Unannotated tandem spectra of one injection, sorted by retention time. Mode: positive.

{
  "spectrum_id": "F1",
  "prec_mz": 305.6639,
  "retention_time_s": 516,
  "mz": [86.0987, 104.1101, 112.0497, 112.9772, 121.0664, 127.0026, 133.0521, 136.9309, 141.0698, 157.1019, 165.0170, 172.9497, 178.0538, 180.9557, 203.1818, 210.9638, 222.0919, 224.1028, 240.1031, 248.0057, 264.0581, 277.9901],
  "intensity": [31, 100, 34, 51, 31, 31, 34, 60, 34, 51, 31, 52, 66, 32, 35, 32, 36, 31, 56, 44, 45, 38]
}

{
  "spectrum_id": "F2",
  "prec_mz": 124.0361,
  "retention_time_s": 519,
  "mz": [98.0738, 116.9741],
  "intensity": [55, 100]
}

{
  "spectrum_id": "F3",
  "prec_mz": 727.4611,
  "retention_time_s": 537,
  "mz": [135.0401, 145.1103, 184.0729, 210.1259, 225.0716, 243.1227, 246.1048, 291.2339, 292.2372, 303.1420, 311.9260, 360.1295, 375.2489, 468.2259, 495.2377, 567.1398, 590.7125, 639.2749, 642.3669, 723.4958, 724.5198, 727.4611],
  "intensity": [2, 2, 4, 2, 2, 2, 2, 2, 3, 1, 1, 1, 2, 1, 2, 1, 2, 2, 2, 2, 5, 100]
}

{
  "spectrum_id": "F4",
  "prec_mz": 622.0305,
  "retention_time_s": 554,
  "mz": [175.1584, 184.0719, 188.1030, 247.9321, 270.9817, 289.9538, 290.9319, 310.9931, 338.9766, 341.3027, 369.9499, 393.9727, 426.1356, 469.2634, 475.9965, 476.9991, 479.3421, 539.9857, 552.1508, 558.0224, 619.4442, 622.0297],
  "intensity": [4, 4, 4, 4, 3, 4, 7, 4, 4, 4, 6, 11, 4, 3, 5, 4, 4, 8, 4, 5, 4, 100]
}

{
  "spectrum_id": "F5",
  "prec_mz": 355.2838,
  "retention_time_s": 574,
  "mz": [77.0394, 95.0860, 97.1031, 119.0722, 144.0920, 149.0817, 153.0698, 213.1641, 245.0135, 253.2028, 263.2386, 278.0757, 287.2326, 304.1397, 308.2433, 311.7023, 313.2892, 331.2143, 331.3008, 333.7268, 353.2221, 355.2792],
  "intensity": [7, 7, 7, 7, 5, 5, 6, 5, 5, 6, 7, 6, 7, 8, 7, 7, 7, 7, 9, 7, 10, 100]
}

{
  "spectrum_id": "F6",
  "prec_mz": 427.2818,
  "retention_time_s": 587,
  "mz": [97.0117, 115.0360, 125.0008, 148.0033, 181.0126, 204.0894, 216.9805, 308.8765, 315.0120, 343.1966, 351.1686, 354.2689, 357.1544, 357.1978, 361.2046, 396.2765, 403.0824, 424.3658, 424.7765, 425.2687, 425.7785, 427.2831],
  "intensity": [7, 7, 14, 8, 8, 8, 8, 7, 7, 15, 7, 7, 10, 7, 13, 8, 7, 11, 20, 16, 20, 100]
}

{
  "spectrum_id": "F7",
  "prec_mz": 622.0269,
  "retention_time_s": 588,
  "mz": [157.1220, 183.9581, 192.1856, 274.9311, 285.9606, 289.8910, 291.9326, 331.9597, 332.9437, 399.2386, 475.9836, 491.1676, 533.1398, 533.5613, 540.0122, 589.8118, 589.9067, 593.0463, 610.8789, 620.3667, 620.4434, 622.0272],
  "intensity": [4, 4, 4, 10, 5, 3, 4, 6, 6, 6, 4, 4, 4, 4, 5, 4, 4, 4, 4, 4, 4, 100]
}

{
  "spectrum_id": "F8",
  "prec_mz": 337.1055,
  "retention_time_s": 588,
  "mz": [125.0131, 161.0603, 172.0242, 184.9670, 205.0172, 210.8821, 221.0322, 224.1190, 238.0555, 239.0529, 254.7900, 267.2089, 270.9955, 310.8481, 310.9017, 312.9644, 317.1077, 318.8288, 335.1552, 335.1824, 335.2296, 337.1030],
  "intensity": [11, 13, 10, 11, 10, 13, 15, 16, 14, 11, 10, 12, 11, 10, 16, 12, 16, 10, 25, 26, 14, 100]
}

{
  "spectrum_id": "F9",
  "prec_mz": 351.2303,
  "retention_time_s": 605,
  "mz": [85.1074, 93.0729, 125.0007, 183.9726, 184.0270, 184.0731, 185.0695, 193.1950, 224.1705, 256.2693, 264.1724, 264.2696, 265.2722, 277.0665, 293.1139, 297.9959, 322.2626, 331.2177, 343.2857, 343.7880, 349.2327, 351.2285],
  "intensity": [3, 3, 7, 3, 7, 100, 3, 3, 4, 6, 3, 62, 14, 3, 3, 3, 3, 8, 25, 15, 3, 47]
}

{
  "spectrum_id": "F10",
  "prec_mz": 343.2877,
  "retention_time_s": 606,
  "mz": [86.0979, 96.0900, 125.0051, 151.1569, 184.0730, 191.1357, 195.1359, 203.1980, 205.1852, 223.1105, 256.2686, 263.1851, 264.2650, 264.7900, 265.2747, 301.2400, 315.2493, 324.2436, 324.2924, 341.1899, 341.2914, 343.2882],
  "intensity": [7, 6, 11, 6, 100, 5, 5, 9, 6, 5, 6, 5, 61, 6, 9, 8, 8, 5, 9, 7, 9, 17]
}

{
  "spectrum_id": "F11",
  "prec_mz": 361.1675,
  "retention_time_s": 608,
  "mz": [140.9854, 155.0000, 169.0141, 176.9832, 181.0155, 183.0053, 185.0276, 189.0052, 199.0007, 201.0052, 209.0857, 211.0281, 225.0421, 229.0346, 231.0374, 241.0442, 243.0482, 251.0624, 263.0539, 291.0927, 359.1690, 361.1686],
  "intensity": [14, 20, 20, 14, 12, 13, 11, 23, 15, 25, 13, 17, 13, 41, 12, 14, 14, 12, 18, 14, 20, 100]
}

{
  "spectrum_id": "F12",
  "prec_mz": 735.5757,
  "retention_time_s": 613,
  "mz": [125.0019, 184.0742, 185.0782, 379.2831, 380.2861, 381.2911, 735.5773],
  "intensity": [4, 70, 4, 100, 24, 3, 10]
}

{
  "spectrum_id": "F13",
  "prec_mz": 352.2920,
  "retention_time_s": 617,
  "mz": [82.0659, 85.1023, 125.0015, 184.0738, 185.0760, 224.1701, 239.2419, 256.2685, 263.7110, 264.1993, 264.2701, 265.2726, 331.3057, 337.2259, 343.2877, 343.7888],
  "intensity": [2, 3, 9, 100, 3, 2, 5, 4, 2, 3, 70, 13, 3, 2, 24, 10]
}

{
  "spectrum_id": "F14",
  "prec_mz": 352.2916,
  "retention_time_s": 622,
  "mz": [82.0668, 86.0984, 109.1012, 124.9980, 184.0733, 185.0736, 256.2618, 264.2700, 265.2733, 331.3011, 343.2878, 343.7860, 344.2665, 350.3038],
  "intensity": [3, 4, 2, 3, 100, 4, 3, 67, 10, 4, 18, 9, 2, 4]
}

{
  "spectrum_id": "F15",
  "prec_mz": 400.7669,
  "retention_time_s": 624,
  "mz": [125.0019, 184.0751, 185.0765, 199.9407, 226.0356, 294.1528, 337.2098, 339.2100, 357.2236, 371.2505, 371.7494, 372.2402, 378.7495, 380.2492, 380.7537, 387.7586, 389.2568, 389.7614, 390.2608, 390.7536, 391.2547, 398.7713],
  "intensity": [14, 78, 9, 9, 10, 16, 18, 8, 11, 22, 17, 15, 11, 12, 16, 21, 100, 46, 29, 16, 8, 18]
}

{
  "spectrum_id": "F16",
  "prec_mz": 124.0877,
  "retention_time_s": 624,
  "mz": [77.0653, 80.0519, 115.9628, 116.9638, 124.0855],
  "intensity": [7, 10, 12, 20, 100]
}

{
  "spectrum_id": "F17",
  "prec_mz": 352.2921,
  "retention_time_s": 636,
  "mz": [86.0999, 89.0420, 101.0457, 109.1033, 124.9970, 147.0873, 184.0733, 185.0796, 256.2665, 264.2699, 265.2735, 266.2739, 309.9316, 322.2657, 331.3002, 335.0623, 339.7784, 343.2229, 343.2878, 343.7886, 344.2885, 349.3119],
  "intensity": [7, 3, 4, 3, 7, 4, 100, 16, 5, 66, 10, 5, 3, 4, 4, 4, 4, 3, 32, 23, 4, 4]
}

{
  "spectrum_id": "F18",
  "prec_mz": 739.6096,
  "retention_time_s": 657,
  "mz": [184.0734, 185.0783, 381.2980, 382.3008, 383.3031, 599.5022, 600.5022, 603.5320, 736.5806],
  "intensity": [33, 5, 100, 15, 3, 20, 2, 2, 5]
}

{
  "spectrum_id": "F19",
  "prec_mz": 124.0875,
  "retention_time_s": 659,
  "mz": [115.9659, 124.0900],
  "intensity": [31, 100]
}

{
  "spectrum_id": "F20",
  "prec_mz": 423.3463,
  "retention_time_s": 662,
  "mz": [114.0532, 125.0004, 156.1230, 162.9887, 169.0150, 184.0771, 185.9458, 209.0305, 213.1648, 270.0160, 291.2514, 302.1546, 331.2097, 337.1682, 363.1899, 370.6851, 371.1682, 380.2697, 389.2557, 389.7569, 390.2532, 423.3471],
  "intensity": [6, 10, 7, 10, 10, 9, 6, 7, 6, 8, 7, 8, 6, 8, 6, 7, 6, 8, 8, 7, 10, 100]
}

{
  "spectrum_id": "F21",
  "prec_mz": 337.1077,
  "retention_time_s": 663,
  "mz": [85.1013, 95.0842, 96.8638, 111.1320, 175.0234, 183.9888, 192.9566, 217.2646, 263.1554, 264.8918, 272.9059, 277.1700, 294.9021, 301.8740, 310.9005, 331.2139, 331.8824, 335.2196, 337.1072],
  "intensity": [10, 10, 8, 8, 8, 5, 7, 8, 9, 9, 9, 9, 8, 9, 7, 9, 4, 16, 100]
}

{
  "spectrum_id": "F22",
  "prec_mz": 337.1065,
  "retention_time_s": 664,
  "mz": [97.1011, 141.9597, 160.8102, 163.0002, 179.0849, 185.0762, 225.8886, 239.9767, 294.9096, 298.0215, 335.1563, 335.2257, 335.2891, 337.1036],
  "intensity": [14, 7, 11, 8, 8, 12, 6, 9, 10, 5, 10, 9, 13, 100]
}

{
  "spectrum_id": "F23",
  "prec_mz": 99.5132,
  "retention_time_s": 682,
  "mz": [74.9392, 81.9012, 88.0038, 97.0097],
  "intensity": [21, 12, 43, 100]
}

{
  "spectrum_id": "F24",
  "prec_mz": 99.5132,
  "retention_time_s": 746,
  "mz": [97.0104, 98.0096],
  "intensity": [100, 19]
}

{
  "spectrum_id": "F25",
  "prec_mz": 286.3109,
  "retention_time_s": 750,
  "mz": [115.9666, 162.1068, 168.0893, 194.1010, 210.8896, 230.8974, 235.8947, 238.8716, 243.2921, 243.8783, 251.9041, 261.8915, 263.8861, 268.2714, 279.0876, 279.9031, 284.2920, 286.3102],
  "intensity": [8, 9, 5, 9, 9, 8, 12, 5, 15, 8, 6, 13, 9, 7, 7, 18, 9, 100]
}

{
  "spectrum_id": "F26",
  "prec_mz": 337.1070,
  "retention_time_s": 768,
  "mz": [97.1023, 184.0540, 184.1652, 184.9830, 185.0164, 292.1396, 295.2730, 310.2867, 312.8842, 316.7342, 316.9606, 319.2907, 329.8276, 337.1061],
  "intensity": [9, 8, 6, 9, 5, 9, 7, 5, 7, 6, 6, 6, 5, 100]
}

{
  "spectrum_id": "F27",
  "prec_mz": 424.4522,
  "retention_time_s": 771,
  "mz": [83.0851, 87.0387, 135.9716, 140.9890, 153.9912, 157.0354, 172.1726, 184.0749, 200.2079, 214.2546, 233.0456, 242.2577, 256.2578, 310.3057, 337.1673, 338.1755, 357.1971, 361.8285, 370.7804, 397.2356, 406.4155, 424.4518],
  "intensity": [2, 5, 2, 2, 3, 3, 8, 5, 2, 2, 2, 3, 2, 2, 6, 2, 2, 2, 3, 3, 2, 100]
}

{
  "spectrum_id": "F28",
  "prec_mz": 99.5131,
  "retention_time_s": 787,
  "mz": [79.9975, 88.0052, 97.0111, 98.0082],
  "intensity": [11, 14, 100, 27]
}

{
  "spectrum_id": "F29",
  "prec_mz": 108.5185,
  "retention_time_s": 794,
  "mz": [87.0125, 97.0099, 98.0153, 100.0142, 102.9563, 106.0133],
  "intensity": [15, 11, 100, 12, 10, 12]
}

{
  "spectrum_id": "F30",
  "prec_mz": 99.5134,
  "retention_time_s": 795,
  "mz": [79.0021, 83.9963, 88.0048, 88.0265, 89.9506, 97.0100, 98.0077],
  "intensity": [3, 4, 20, 4, 3, 100, 9]
}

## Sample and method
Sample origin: Mus musculus
Acquired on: Bruker impact HD (Q-TOF)
Material: placenta
Time: embryonic day 17.5
Study: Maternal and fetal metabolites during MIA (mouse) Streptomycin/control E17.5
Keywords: microbiome, fetomaternal, pregnancy, antibiotics
